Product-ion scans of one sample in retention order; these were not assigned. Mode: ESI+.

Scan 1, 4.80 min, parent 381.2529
strong (>30%): 381.254
medium (5-30%): 83.031 166.099 177.070 209.096 228.176 238.127 333.163 379.237
weak (<5%): 156.053 339.180

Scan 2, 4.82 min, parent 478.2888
strong (>30%): 337.264
medium (5-30%): 306.268 338.267
weak (<5%): 95.058 263.223 307.271

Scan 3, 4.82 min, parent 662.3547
strong (>30%): 339.279 342.088 580.326 581.331
medium (5-30%): 271.046 298.058 300.074 312.079 314.092 324.076 340.074 343.089 344.070 532.310 534.318 550.316 562.316 563.320 564.333 565.334 582.337 583.343 598.337 599.339 600.351 601.354 626.326 644.346

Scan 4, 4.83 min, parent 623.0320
strong (>30%): 540.005 623.032
medium (5-30%): 289.931 331.944 351.952 393.963 413.969 415.968 455.984 457.979 475.990 477.985 541.007 558.014
weak (<5%): 269.922 323.211 478.989

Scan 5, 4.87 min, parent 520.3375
strong (>30%): 184.054
medium (5-30%): 86.067 104.080 124.975 185.058 431.271 520.337
weak (<5%): 502.325

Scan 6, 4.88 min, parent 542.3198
strong (>30%): 104.080 483.245
medium (5-30%): 86.067 146.959 337.265 484.249 542.318
weak (<5%): 485.246

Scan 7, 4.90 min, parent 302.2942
strong (>30%): 254.270 284.281
medium (5-30%): 67.023 81.040 83.056 95.057 97.073 109.075 240.253 255.274 266.270 285.285
weak (<5%): 69.038

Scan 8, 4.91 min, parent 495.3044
strong (>30%): 236.134 495.304
medium (5-30%): 184.055 195.058 237.135 279.144 313.261 337.265 408.409 478.349 479.352 479.488 493.371
weak (<5%): 85.070 149.108 154.989 175.015 480.365

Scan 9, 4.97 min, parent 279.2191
strong (>30%): 81.040 95.057 107.059
medium (5-30%): 67.022 79.025 91.026 93.042 96.060 105.043 109.075 117.043 119.061 121.075 131.063 133.078 135.093 137.109 145.078 147.095 149.110 159.095 163.091 173.112 177.109 195.120
weak (<5%): 123.093 181.105 209.138

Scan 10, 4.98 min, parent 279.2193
strong (>30%): 67.022 81.040 95.057 107.059 109.075
medium (5-30%): 79.025 91.024 93.042 105.043 109.037 117.043 119.059 121.077 123.091 131.062 133.077 135.093 137.040 137.110 145.078 147.094 149.110 159.095 173.113 177.108 187.130
weak (<5%): 96.060 149.001

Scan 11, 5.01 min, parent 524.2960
strong (>30%): 339.280
medium (5-30%): 88.010 95.057 98.956 106.024 135.094 154.988 173.001 265.238 337.265 340.284 352.276
weak (<5%): 97.073 184.053

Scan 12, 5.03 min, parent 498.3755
strong (>30%): 236.134 498.375
medium (5-30%): 237.137 480.364

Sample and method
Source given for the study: Several mushrooms species
Acquired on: impact HD
Study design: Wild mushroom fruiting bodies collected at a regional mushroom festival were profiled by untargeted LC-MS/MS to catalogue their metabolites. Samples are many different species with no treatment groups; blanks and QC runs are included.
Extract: methanol
Setting: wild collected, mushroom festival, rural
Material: mushroom fruiting body tissue
Data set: Mount Pisgah Mushrooms 2019 Samples
